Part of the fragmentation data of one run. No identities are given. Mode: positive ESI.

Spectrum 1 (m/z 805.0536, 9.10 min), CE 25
strong (>30%): 146.9824 621.4877 745.4807
medium (5-30%): 86.0973 313.2748 599.5055
weak (<5%): 203.1803 441.2389 489.2385

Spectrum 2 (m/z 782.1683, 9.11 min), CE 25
strong (>30%): 184.0741
weak (<5%): 192.9464 285.6943 494.2661

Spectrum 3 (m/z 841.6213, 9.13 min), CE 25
strong (>30%): 184.0741
medium (5-30%): 86.0974 782.5718
weak (<5%): 125.0008 146.9822 340.9088 478.3330 504.3520 526.3299 527.3365 621.4871 622.4915 783.5664 828.2401

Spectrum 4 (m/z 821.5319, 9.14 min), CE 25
strong (>30%): 184.0741
medium (5-30%): 86.0973 162.9562 185.0775 762.4576
weak (<5%): 125.0006 638.4652 761.4486

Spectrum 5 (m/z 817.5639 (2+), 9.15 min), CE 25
strong (>30%): 86.0974 146.9823 621.4881 647.5039 745.4808 771.4960 804.5539 830.5703
medium (5-30%): 184.0743 622.4919 648.5060 746.4832 805.5580 831.5740

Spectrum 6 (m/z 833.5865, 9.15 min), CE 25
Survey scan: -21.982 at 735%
strong (>30%): 184.0741
medium (5-30%): 86.0973 146.9825 185.0775 648.5063 649.5104 650.5136 774.5057 833.5832
weak (<5%): 125.0005 148.9865 628.5329 647.5048 773.5002

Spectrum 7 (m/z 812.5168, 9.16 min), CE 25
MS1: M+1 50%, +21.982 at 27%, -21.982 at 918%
strong (>30%): 164.0090 184.0742 341.3061 627.5374 671.5038 769.4811 812.5185
medium (5-30%): 95.0864 120.9668 185.0775 186.0786 203.1803 649.5224
weak (<5%): 119.0860

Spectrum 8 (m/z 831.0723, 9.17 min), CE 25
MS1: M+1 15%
strong (>30%): 146.9824 647.5035 771.4966
medium (5-30%): 86.0974 339.2908 625.5217
weak (<5%): 95.0864 161.8680 467.2549 489.2402

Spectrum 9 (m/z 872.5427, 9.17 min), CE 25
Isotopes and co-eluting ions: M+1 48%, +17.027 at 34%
strong (>30%): 621.4883 745.4813 804.5543
medium (5-30%): 86.0974 146.9826 526.3285 575.5040 588.2031 599.5054 785.4406 813.4743
weak (<5%): 313.2747 573.4875 601.5175

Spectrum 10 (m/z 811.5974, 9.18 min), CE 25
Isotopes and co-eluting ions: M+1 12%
strong (>30%): 184.0742 185.0776
medium (5-30%): 86.0974 186.0785 811.5992
weak (<5%): 87.1006 125.0005 187.0820

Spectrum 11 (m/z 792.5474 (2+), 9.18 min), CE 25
strong (>30%): 651.5283
medium (5-30%): 184.0742 649.5214 650.5251
weak (<5%): 81.0707 91.0551 93.0707 95.0863 121.1021 146.9822 340.2938 621.4899 780.5514 804.5497

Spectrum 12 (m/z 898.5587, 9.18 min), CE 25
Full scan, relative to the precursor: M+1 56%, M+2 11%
strong (>30%): 647.5041 771.4959 830.5697
medium (5-30%): 86.0973 146.9823 625.5219
weak (<5%): 95.0863 229.0336 339.2914 489.2387 504.3450 526.3276 599.5010 601.5187

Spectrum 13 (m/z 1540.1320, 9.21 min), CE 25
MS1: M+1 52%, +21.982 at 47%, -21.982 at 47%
strong (>30%): 146.9823 184.0740 597.4876 598.4911 721.4804 722.4842 780.5539 781.5574
medium (5-30%): 86.0973 198.0896 575.5051 576.5084 758.5728 782.5663

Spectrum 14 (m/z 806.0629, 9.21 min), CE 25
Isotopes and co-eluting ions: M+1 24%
strong (>30%): 146.9824 622.4915 746.4846
medium (5-30%): 86.0974 184.0742 597.4879 600.5084 621.4883 647.5037 721.4813 771.4971 780.5535
weak (<5%): 313.2747 648.5079

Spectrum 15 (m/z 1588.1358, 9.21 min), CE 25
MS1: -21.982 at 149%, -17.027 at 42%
strong (>30%): 86.0973 146.9822 184.0740 597.4872 647.5033 721.4804 771.4963 780.5524 830.5684
medium (5-30%): 198.0899 575.5028 598.4886 722.4891 781.5584

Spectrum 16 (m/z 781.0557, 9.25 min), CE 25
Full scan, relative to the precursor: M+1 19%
strong (>30%): 146.9824 575.5054 597.4873 721.4801
medium (5-30%): 86.0973 465.2395
weak (<5%): 81.0708 83.0865 95.0864 109.1020 239.2379 441.2399 598.4911 722.4810

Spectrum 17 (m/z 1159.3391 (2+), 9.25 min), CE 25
strong (>30%): 597.4875 721.4806 780.5540
medium (5-30%): 86.0973 146.9824 575.5055 598.4913 722.4843 781.5577
weak (<5%): 86.7255 198.0901 576.5080 1159.3446 1538.1177

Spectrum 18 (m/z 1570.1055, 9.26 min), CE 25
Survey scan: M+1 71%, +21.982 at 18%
strong (>30%): 184.0741
medium (5-30%): 86.0974 146.9823 597.4886 758.5726 780.5544
weak (<5%): 185.0774 198.0896 502.3302 575.5062 598.4924 721.4793 781.5588 842.5264

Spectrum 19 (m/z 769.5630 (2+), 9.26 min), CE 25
strong (>30%): 184.0742 780.5537
medium (5-30%): 86.0974 146.9824 478.3311 502.3311 575.5051 597.4881 598.4923 600.5089 721.4806 758.5729 781.5560
weak (<5%): 759.5754

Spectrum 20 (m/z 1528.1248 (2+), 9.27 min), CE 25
strong (>30%): 86.0974 184.0741 198.0898 478.3310 502.3311 780.5493 1148.8403
medium (5-30%): 503.3348 575.5059 758.5733 781.5509 1148.3502 1149.3248 1528.1083

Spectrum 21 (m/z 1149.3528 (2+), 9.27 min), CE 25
strong (>30%): 184.0742 780.5540
medium (5-30%): 86.0974 146.9824 478.3326 502.3311 575.5039 597.4881 598.4922 721.4816 722.4833 758.5725 759.5765 781.5572

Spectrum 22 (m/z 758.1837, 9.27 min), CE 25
strong (>30%): 184.0742
weak (<5%): 86.0975 92.9250 125.0009 184.0471 324.6722 375.0193 519.9500 667.1907 706.1938

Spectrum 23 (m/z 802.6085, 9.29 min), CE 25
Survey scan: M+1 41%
strong (>30%): 184.0742
medium (5-30%): 86.0975 502.3305 758.5717
weak (<5%): 83.9642 367.1947 478.3331 504.3455 510.7097 575.5073 619.4598

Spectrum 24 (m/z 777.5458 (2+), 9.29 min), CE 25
strong (>30%): 478.3307 502.3311 575.5071 649.4254 777.5446 796.5208
medium (5-30%): 86.0973 301.5543 664.2727 737.4468 820.5136 920.5115 1052.7589 1076.7588

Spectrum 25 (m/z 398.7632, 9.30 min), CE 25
strong (>30%): 319.1953 337.2065
medium (5-30%): 86.0974 125.0016 163.0170 313.2068 337.2501 360.2242
weak (<5%): 149.0236 230.0952 331.2165 379.2555

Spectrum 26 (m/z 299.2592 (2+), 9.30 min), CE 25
strong (>30%): 81.0708 83.0865 95.0863 97.1022 109.1019 111.1176 121.1019 123.1172 141.1286 155.1438 161.1337 245.2274 263.2376 299.2592

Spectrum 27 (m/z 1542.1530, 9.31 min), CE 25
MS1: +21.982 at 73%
strong (>30%): 184.0741
medium (5-30%): 758.5726 784.5897
weak (<5%): 86.0973 125.0006 146.9823 185.0773 198.0898 597.4852 759.5730 780.5545 781.5594 785.5970 1542.1522

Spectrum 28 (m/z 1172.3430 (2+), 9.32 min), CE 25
strong (>30%): 146.9827 597.4859 721.4803 780.5544 806.5713
medium (5-30%): 86.0974 226.7743 226.8005 575.5026 598.4862 623.5031 722.4805 747.4986 781.5515

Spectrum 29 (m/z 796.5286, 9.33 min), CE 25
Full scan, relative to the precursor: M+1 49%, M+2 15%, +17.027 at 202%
strong (>30%): 86.0974 162.9564 184.0742 737.4551 796.5266
medium (5-30%): 146.9825 575.5054 613.4599 784.4863 785.4977
weak (<5%): 81.9369 623.5049 624.5051 627.5353

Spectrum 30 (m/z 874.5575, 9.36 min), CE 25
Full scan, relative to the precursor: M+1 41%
strong (>30%): 146.9824 601.5228 623.5038 747.4968 806.5707
medium (5-30%): 86.0974 575.5051 577.5224
weak (<5%): 81.0709 83.0867 95.0865 265.2541 502.3282 603.5350

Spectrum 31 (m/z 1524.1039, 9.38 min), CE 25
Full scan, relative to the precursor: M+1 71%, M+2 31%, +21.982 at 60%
strong (>30%): 184.0742 784.4689
weak (<5%): 86.0975 87.1629 146.9826 185.0780 463.2234 528.2475 599.5012 621.4885 780.5570 782.5642 783.5821 785.4880

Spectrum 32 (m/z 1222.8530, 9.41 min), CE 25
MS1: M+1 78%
strong (>30%): 146.9824 184.0745 780.5503 784.4900 810.5083 1222.8412
medium (5-30%): 86.0970 555.2444 596.8537 599.5070 623.5037 785.4933 806.5583 1175.5531

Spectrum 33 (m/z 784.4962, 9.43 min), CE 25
strong (>30%): 184.0741
weak (<5%): 86.0974 125.0005

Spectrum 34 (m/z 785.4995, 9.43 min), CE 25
strong (>30%): 184.0741
medium (5-30%): 185.0776
weak (<5%): 86.0974 125.0007

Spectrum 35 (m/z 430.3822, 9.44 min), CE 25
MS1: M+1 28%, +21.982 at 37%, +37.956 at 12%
strong (>30%): 430.3821
medium (5-30%): 164.0840 165.0918 205.1234
weak (<5%): 164.1170 166.0965 191.1070 360.0294

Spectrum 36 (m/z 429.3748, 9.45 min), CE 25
strong (>30%): 165.0917 429.3749
medium (5-30%): 149.0961 163.1125 175.1120 177.0917 191.1078 205.1228 219.1391 359.0300
weak (<5%): 227.7552 233.1546 289.2176 401.3423

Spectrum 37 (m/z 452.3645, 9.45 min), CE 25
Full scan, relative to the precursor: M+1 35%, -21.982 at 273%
strong (>30%): 452.3641
medium (5-30%): 186.0658
weak (<5%): 89.0606 133.0866 172.1035 239.1502

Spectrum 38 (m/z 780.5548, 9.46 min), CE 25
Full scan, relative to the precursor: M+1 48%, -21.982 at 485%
strong (>30%): 146.9824 597.4877 721.4805 780.5497
medium (5-30%): 86.0974 575.5056
weak (<5%): 81.0708 95.0863 104.1077 109.1018 123.1174 184.0742 465.2397 625.5226

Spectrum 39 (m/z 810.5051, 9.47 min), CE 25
strong (>30%): 184.0741 810.4956
medium (5-30%): 86.0974 185.0775
weak (<5%): 90.0536 125.0005 167.9805 186.0784 349.2126 463.2242 506.2643 528.2486 767.4620

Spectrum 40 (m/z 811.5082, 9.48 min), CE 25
strong (>30%): 184.0742
medium (5-30%): 86.0974 185.0776 811.4995
weak (<5%): 125.0005 167.9803 186.0786 463.2248 464.2282 529.2507

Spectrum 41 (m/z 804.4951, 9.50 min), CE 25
strong (>30%): 146.9824 343.1959 475.2158 621.4888 745.4803 761.4498
medium (5-30%): 86.0973 179.9830 184.0742 313.2740 457.2026 479.1873 500.2489 599.5060

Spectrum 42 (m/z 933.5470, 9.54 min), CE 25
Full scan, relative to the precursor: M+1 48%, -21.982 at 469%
strong (>30%): 286.9913 933.5472
medium (5-30%): 305.0025 807.5731
weak (<5%): 86.0973 146.9825 268.9824 287.0280 487.2242 528.3475 623.5067 624.5090 627.2927 629.5566

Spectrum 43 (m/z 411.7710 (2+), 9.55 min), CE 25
strong (>30%): 345.2112 478.3312
medium (5-30%): 86.0974 363.2206 419.2587
weak (<5%): 85.1020 95.0866 230.0599 313.2082 331.2165 345.2603 346.2143 386.2397 528.3452

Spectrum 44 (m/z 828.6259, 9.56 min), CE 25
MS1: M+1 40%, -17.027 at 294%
strong (>30%): 184.0742 760.4891
medium (5-30%): 86.0972 146.9823 645.4869 769.4807 784.5903
weak (<5%): 125.0008 439.2244 478.3329 528.3431 588.2025 601.5215 623.5092

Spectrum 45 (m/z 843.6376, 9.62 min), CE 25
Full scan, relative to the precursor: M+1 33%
strong (>30%): 184.0741
medium (5-30%): 784.5899
weak (<5%): 86.0973 102.1286 125.0009 146.9822 168.0193 185.0776 494.9392 528.3467 601.5193 623.5035 785.5878 830.6737

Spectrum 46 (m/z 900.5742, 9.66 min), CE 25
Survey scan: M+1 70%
strong (>30%): 146.9824 649.5193 773.5123 832.5856
medium (5-30%): 86.0974 528.3469 601.5216 603.5345 627.5400
weak (<5%): 95.0861 491.2551 575.1379 602.5228 786.4938

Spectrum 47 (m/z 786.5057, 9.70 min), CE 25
strong (>30%): 184.0741 786.4988
medium (5-30%): 86.0973 185.0775 186.0785
weak (<5%): 125.0005 167.9804 439.2246 441.2390 504.2495 743.4645

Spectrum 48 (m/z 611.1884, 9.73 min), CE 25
strong (>30%): 239.0957 355.0710 356.0719
medium (5-30%): 91.0586 167.0563 240.0965 285.0102 286.0103 299.0632 300.0640 313.2754 374.0822 419.9973 575.5016

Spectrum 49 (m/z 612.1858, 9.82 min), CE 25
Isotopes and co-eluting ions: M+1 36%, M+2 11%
strong (>30%): 355.0712 356.0715 357.0693
medium (5-30%): 91.0582 167.0564 239.0950 241.0940 285.0113 286.0101 287.0075 299.0623 301.0602 375.0804 577.5219

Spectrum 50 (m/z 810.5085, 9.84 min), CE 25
strong (>30%): 184.0741
weak (<5%): 86.0973 125.0004

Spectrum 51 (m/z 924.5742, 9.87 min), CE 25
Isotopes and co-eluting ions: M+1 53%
strong (>30%): 673.5193 797.5122 856.5857
medium (5-30%): 86.0974 146.9824 651.5373
weak (<5%): 81.0699 95.0856 469.2700 506.3615 513.2385 550.3302 577.5204 578.5242

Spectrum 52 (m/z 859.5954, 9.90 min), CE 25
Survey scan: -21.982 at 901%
strong (>30%): 146.9825 674.5234 675.5264 676.5297 800.5219 859.5955
medium (5-30%): 86.0974 87.1005 147.9854 148.9867 653.5446 654.5472 673.5203 799.5184

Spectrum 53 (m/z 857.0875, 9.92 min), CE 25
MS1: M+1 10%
strong (>30%): 146.9823 673.5188 797.5114
medium (5-30%): 86.0973 651.5377
weak (<5%): 91.0551 95.0864 469.2710 513.2390 674.5230

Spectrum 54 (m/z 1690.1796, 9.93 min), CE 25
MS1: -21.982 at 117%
strong (>30%): 673.5198 797.5126 856.5862
medium (5-30%): 86.0974 146.9824 651.5390 674.5229 798.5151 857.5895
weak (<5%): 95.1726 198.0898 301.5531 513.2397 848.6167

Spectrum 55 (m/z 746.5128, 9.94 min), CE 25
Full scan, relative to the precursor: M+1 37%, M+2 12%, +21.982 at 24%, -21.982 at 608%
strong (>30%): 164.0090 184.0742 605.4930 703.4702 746.5110
medium (5-30%): 120.9668 145.9982 279.2693 386.2459 463.2238 583.5113 623.5042
weak (<5%): 81.0708 95.0863

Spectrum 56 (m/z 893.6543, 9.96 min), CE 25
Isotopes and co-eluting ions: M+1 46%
strong (>30%): 184.0742
medium (5-30%): 834.6039
weak (<5%): 86.0974 125.0005 185.0775 230.0634 238.1566 337.0842 519.9721 651.5352 673.5161 675.3972 835.6053

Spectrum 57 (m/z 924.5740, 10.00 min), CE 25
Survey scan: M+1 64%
strong (>30%): 673.5201 797.5137 856.5873
medium (5-30%): 86.0976 146.9821 550.3318 651.5386 794.5037 798.5006
weak (<5%): 178.9970 355.0748 394.4689

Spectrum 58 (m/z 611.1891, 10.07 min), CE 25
strong (>30%): 239.0958 355.0708 356.0723
medium (5-30%): 91.0584 167.0561 240.0967 285.0110 286.0113 299.0627 300.0634 374.0830 416.0382 419.9960 575.5044

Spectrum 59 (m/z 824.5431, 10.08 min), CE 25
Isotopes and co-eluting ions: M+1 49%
strong (>30%): 146.9824 573.4874 697.4809 756.5543
medium (5-30%): 86.0974 184.0742 551.5059
weak (<5%): 84.0592 95.0864 189.1299 239.2381 441.2401 478.3303 697.6259

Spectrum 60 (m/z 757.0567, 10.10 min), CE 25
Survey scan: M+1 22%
strong (>30%): 146.9824 551.5056 573.4871 697.4807
medium (5-30%): 86.0974 441.2396
weak (<5%): 83.0864 84.0591 85.1021 95.0864 109.1020 239.2379 478.3311 500.3135

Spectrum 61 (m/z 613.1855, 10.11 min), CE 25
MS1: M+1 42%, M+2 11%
strong (>30%): 239.0955 240.0970 355.0712 356.0719 357.0690 358.0693
medium (5-30%): 91.0583 241.0925 285.0101 286.0111 287.0085 299.0631 300.0639 301.0600

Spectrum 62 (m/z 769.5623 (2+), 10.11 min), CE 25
strong (>30%): 86.0975 146.9825 184.0741 573.4880 599.5048 628.5403 697.4825 710.4919 723.4976 756.5536 769.5718 782.5683
medium (5-30%): 162.9566 577.5167

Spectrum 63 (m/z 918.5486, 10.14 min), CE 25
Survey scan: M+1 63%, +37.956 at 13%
strong (>30%): 146.9823 599.5034 723.4965 782.5695
medium (5-30%): 86.0974 577.5212
weak (<5%): 86.9499 184.0742 314.0367 467.2564 504.3457 600.5048 782.4005 783.5696

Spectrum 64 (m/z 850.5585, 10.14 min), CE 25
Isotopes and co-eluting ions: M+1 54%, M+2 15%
strong (>30%): 146.9824 599.5034 723.4963 782.5696
medium (5-30%): 86.0973 577.5212
weak (<5%): 86.9495 467.2556 478.3305 504.3470

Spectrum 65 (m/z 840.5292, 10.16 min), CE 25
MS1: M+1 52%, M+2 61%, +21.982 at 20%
strong (>30%): 146.9823 599.5038 655.5681 723.4957 782.5698
medium (5-30%): 86.0972 184.0740 504.3469 577.5216 783.5714
weak (<5%): 86.9496 478.3287 600.5103 840.5322

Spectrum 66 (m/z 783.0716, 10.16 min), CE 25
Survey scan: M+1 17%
strong (>30%): 146.9823 577.5209 599.5029 723.4957
medium (5-30%): 86.0973 184.0741 467.2553
weak (<5%): 86.9497 95.0864 109.1019 265.2534 441.2390 600.5071 724.4992

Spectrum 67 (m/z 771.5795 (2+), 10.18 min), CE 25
strong (>30%): 184.0742
medium (5-30%): 86.0974 146.9823 478.3311 504.3467 577.5229 599.5040 723.4962 760.5884 782.5691 783.5726
weak (<5%): 600.5081 724.4981 761.5945

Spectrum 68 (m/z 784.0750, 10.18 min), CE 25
strong (>30%): 146.9823 578.5244 600.5062 724.4993
medium (5-30%): 86.0973 147.9857 184.0741 577.5212 599.5035 723.4964
weak (<5%): 87.1006 95.0864 467.2552 468.2588

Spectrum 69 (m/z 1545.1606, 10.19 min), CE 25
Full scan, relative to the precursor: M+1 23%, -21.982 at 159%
strong (>30%): 146.9824 599.5037 600.5068 724.5000 782.5700 783.5732 784.5765
medium (5-30%): 86.0973 184.0741 577.5214 578.5247 601.5102 723.4966 725.5024

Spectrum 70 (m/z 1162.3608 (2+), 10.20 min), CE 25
strong (>30%): 146.9823 599.5038 723.4965 782.5699
medium (5-30%): 86.0973 577.5208 600.5069 724.4999 783.5735
weak (<5%): 86.9495 578.5237 1162.3713 1542.1516 1543.1449

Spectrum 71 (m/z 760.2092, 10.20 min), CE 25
strong (>30%): 184.0742
weak (<5%): 86.0973 155.0509 281.8510 494.8210

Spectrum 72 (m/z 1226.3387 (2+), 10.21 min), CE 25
strong (>30%): 86.0974 146.9824 184.0741 599.5038 649.5190 723.4981 773.5114 782.5689 832.5862
medium (5-30%): 504.3472 526.3301 577.5208 783.5703 833.5909

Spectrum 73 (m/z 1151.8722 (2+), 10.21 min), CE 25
strong (>30%): 184.0742 782.5701
medium (5-30%): 86.0975 146.9825 301.5293 478.3280 504.3445 577.5191 599.5042 723.4969 760.5865 761.5862 783.5793
weak (<5%): 724.4899

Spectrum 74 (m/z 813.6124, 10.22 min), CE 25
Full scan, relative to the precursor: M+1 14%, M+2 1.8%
strong (>30%): 184.0742 185.0775
medium (5-30%): 86.0973 186.0785 813.6133
weak (<5%): 87.1006 125.0006 187.0818

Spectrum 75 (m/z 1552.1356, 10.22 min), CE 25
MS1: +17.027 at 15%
strong (>30%): 184.0741
medium (5-30%): 760.5877
weak (<5%): 86.0974 125.0005

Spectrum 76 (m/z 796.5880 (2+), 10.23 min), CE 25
strong (>30%): 184.0741
medium (5-30%): 86.0974 146.9825 504.3470 526.3304 599.5025 649.5190 655.5513 723.4962 760.5900 773.5104 782.5671 810.6044 832.5847

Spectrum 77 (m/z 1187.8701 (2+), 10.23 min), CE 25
strong (>30%): 146.9823 599.5038 723.4966 782.5700 832.5861
medium (5-30%): 86.0974 577.5218 600.5047 649.5200 650.5245 724.4964 773.5113 783.5732 833.5858

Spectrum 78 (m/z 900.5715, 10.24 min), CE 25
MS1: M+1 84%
strong (>30%): 649.5197 773.5118 832.5862
medium (5-30%): 86.0973 146.9824 627.5368
weak (<5%): 85.9427 184.0731 341.3059 469.2722 489.2401 506.3631 526.3314 601.5228

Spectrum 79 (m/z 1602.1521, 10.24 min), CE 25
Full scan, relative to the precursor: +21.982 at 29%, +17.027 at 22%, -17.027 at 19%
strong (>30%): 184.0740
medium (5-30%): 810.6035
weak (<5%): 86.0973 125.0005 185.0772 811.6069

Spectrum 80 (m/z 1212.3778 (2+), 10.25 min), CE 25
strong (>30%): 649.5199 773.5123 782.5704 832.5860
medium (5-30%): 86.0974 146.9825 184.0743 577.5198 599.5051 627.5356 723.4962 1212.3726 1592.1722
weak (<5%): 198.0896

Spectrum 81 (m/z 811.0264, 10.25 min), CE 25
strong (>30%): 184.0742
weak (<5%): 86.0974 125.0005

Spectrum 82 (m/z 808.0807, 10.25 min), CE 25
strong (>30%): 86.0973 146.9824 184.0741 599.5041 649.5200 723.4966 773.5123 782.5696
medium (5-30%): 577.5209 600.5062 650.5231 724.4977 774.5170 783.5740

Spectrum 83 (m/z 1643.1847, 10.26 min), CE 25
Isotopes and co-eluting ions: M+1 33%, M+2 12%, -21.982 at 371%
strong (>30%): 649.5187 773.5118 832.5853
medium (5-30%): 86.0973 146.9824 198.0898 627.5377 650.5226 774.5154 833.5887
weak (<5%): 92.5067 184.0741 341.3062 489.2387

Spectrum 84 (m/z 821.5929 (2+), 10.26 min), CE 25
strong (>30%): 184.0742 649.5200 832.5842
medium (5-30%): 86.0973 146.9824 526.3303 625.5187 626.5240 650.5253 773.5118 808.5891 809.5906 810.6049 833.5871

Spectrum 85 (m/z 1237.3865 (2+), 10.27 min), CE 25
strong (>30%): 649.5191 773.5120 832.5856
medium (5-30%): 86.0973 146.9823 627.5365 650.5229 774.5154 833.5891
weak (<5%): 92.5059 184.0744 341.3056 1237.3844 1642.1821

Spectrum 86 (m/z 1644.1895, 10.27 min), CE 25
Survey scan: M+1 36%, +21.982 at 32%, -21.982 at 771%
strong (>30%): 86.0974 146.9824 649.5192 650.5227 773.5122 774.5157 832.5859 833.5891
medium (5-30%): 184.0742 198.0898 627.5379 651.5262 775.5187 834.5920

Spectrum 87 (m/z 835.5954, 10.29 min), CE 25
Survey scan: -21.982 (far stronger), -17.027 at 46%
strong (>30%): 146.9823 184.0741 651.5259 652.5292 776.5214 835.5964
medium (5-30%): 86.0973 185.0776 630.5480 649.5192 650.5230 775.5204
weak (<5%): 147.9858 148.9870

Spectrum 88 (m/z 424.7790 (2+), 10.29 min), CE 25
strong (>30%): 343.1955 506.3628
medium (5-30%): 86.0975 239.1495 301.5522 361.2063 447.2912
weak (<5%): 89.0606 127.3363 133.0867 163.0153 202.0240 343.2447 526.3285

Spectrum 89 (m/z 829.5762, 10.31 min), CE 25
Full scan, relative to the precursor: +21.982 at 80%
strong (>30%): 86.0973 506.3630 526.3312 829.5656
medium (5-30%): 107.9334 146.9818 184.0746 217.8848 250.2057 383.1728 646.4892 687.4395 770.4773

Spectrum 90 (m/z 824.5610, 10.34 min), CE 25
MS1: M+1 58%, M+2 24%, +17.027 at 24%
strong (>30%): 86.0974 162.9566 184.0740 551.5049 765.4869 824.5565
medium (5-30%): 146.9825 603.5391 641.4968 756.5560
weak (<5%): 110.9271 124.9153 811.9080

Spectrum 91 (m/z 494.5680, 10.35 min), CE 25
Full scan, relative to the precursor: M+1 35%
strong (>30%): 494.5676
weak (<5%): 494.3959 494.7039 494.7365

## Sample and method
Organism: Mus musculus
MS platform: Thermo Q Exactive Plus Orbitrap
Material: liver
Treatment: high-fat diet
Genotype: LBP overexpression knock-in (LBP KI/KI)
Time: 16 weeks
Method: positive mode, reversed phase C18
Dataset: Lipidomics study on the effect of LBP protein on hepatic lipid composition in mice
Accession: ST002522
